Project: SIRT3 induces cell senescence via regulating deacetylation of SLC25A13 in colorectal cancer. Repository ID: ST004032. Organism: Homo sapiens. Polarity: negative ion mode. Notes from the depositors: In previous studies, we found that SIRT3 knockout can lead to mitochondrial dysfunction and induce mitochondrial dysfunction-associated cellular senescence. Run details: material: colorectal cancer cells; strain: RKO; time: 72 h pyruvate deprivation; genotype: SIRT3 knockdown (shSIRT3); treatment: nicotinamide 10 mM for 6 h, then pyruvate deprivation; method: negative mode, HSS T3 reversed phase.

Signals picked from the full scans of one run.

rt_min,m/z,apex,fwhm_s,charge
8.07,354.9982,7.5e5,4,-
8.07,147.0433,7.3e5,3,-
8.07,334.1397,6.2e5,4,-
8.07,231.0433,5.9e5,4,-
8.07,291.1009,5.9e5,3,-
8.07,401.1663,5.4e5,6,-
8.07,342.1657,5.1e5,4,-
8.07,434.0859,4.5e5,3,-
8.07,356.1816,4.5e5,4,-
8.07,103.0018,4.0e5,8,-
8.07,424.1345,3.7e5,5,-
8.07,340.9749,3.3e5,4,-
8.07,302.1166,3.3e5,4,-
8.07,202.0706,2.9e5,20,-
8.07,347.0829,2.6e5,5,-
8.07,143.0444,2.5e5,26,-
8.08,221.0917,1.9e6,4,-
8.08,473.1331,1.7e6,5,-
8.08,226.0707,1.4e6,5,-
8.08,344.1449,1.2e6,4,-
8.08,249.0616,1.2e6,3,-
8.08,561.1484,1.1e6,4,-
8.08,190.0163,8.2e5,8,-
8.08,230.0657,7.7e5,4,-
8.08,463.0945,6.8e5,4,-
8.08,372.1397,6.8e5,4,-
8.08,434.1223,6.2e5,4,-
8.08,324.0493,5.5e5,4,-
8.08,331.1499,4.8e5,5,-
8.08,258.1448,4.7e5,5,-
8.08,374.1014,3.8e5,5,-
8.08,361.0888,3.6e5,5,-
8.08,315.0823,2.5e5,4,-
8.10,265.0819,2.1e6,4,-
8.10,384.0857,1.8e6,4,-
8.10,187.1071,1.2e6,4,-
8.10,314.1346,1.2e6,4,-
8.10,505.1071,1.0e6,4,-
8.10,102.0178,9.0e5,77,-
8.10,266.1023,8.8e5,4,-
8.10,201.1228,8.4e5,5,-
8.10,236.0915,8.2e5,6,-
8.10,326.0092,7.5e5,5,-
8.10,224.0550,6.0e5,6,-
8.10,231.1336,5.8e5,5,-
8.10,112.0385,4.4e5,9,-
8.10,235.1075,3.9e5,4,-
8.10,342.1293,3.4e5,4,-
8.10,739.0500,3.1e5,5,-
8.10,390.0959,1.9e5,9,-
8.12,88.0383,1.9e6,5,-
8.12,192.0320,1.8e6,4,-
8.12,227.0668,9.0e5,7,-
8.12,225.0867,7.8e5,6,-
8.12,545.1269,7.2e5,4,-
8.12,470.1409,6.0e5,4,-
8.12,404.1119,4.8e5,8,-
8.12,373.1711,4.1e5,6,-
8.12,359.1558,3.9e5,6,-
8.12,244.1290,3.9e5,5,-
8.12,259.0383,3.7e5,6,-
8.12,433.1362,2.8e5,6,-
8.12,114.0541,2.4e5,4,-
8.12,171.0394,2.1e5,30,-
8.13,100.0021,2.1e6,15,-
8.13,303.1184,2.0e6,4,-
8.13,227.1022,1.8e6,5,-
8.13,129.0174,1.7e6,22,-
8.13,271.0924,1.5e6,4,-
8.13,219.0995,1.4e6,4,-
8.13,392.1481,1.4e6,4,-
8.13,98.0229,1.4e6,74,-
8.13,316.0788,1.3e6,3,-
8.13,141.0287,1.3e6,19,-
8.13,256.0758,1.3e6,4,-
8.13,216.0865,1.3e6,4,-
8.13,501.1932,1.2e6,4,-
8.13,114.0178,1.2e6,45,-
8.13,274.0218,1.1e6,3,-
8.13,486.1823,1.1e6,4,-
8.13,307.9983,1.1e6,3,-
8.13,306.9902,9.2e5,4,-
8.13,313.0247,9.2e5,4,-
8.13,113.0338,9.1e5,31,-
8.13,317.0976,8.7e5,7,-
8.13,96.0072,8.5e5,83,-
8.13,346.1605,7.1e5,4,-
8.13,320.0268,6.8e5,3,-
8.13,227.1386,6.5e5,5,-
8.13,144.0283,6.2e5,4,-
8.13,267.0195,6.0e5,3,-
8.13,308.0977,6.0e5,4,-
8.13,130.0854,5.3e5,7,-
8.13,343.9741,5.0e5,3,-
8.13,138.0290,4.8e5,49,-
8.13,186.0753,4.6e5,5,-
8.13,316.0956,4.5e5,3,-
8.13,172.0961,4.3e5,6,-
8.13,129.0287,4.2e5,48,-
8.13,273.1445,4.1e5,6,-
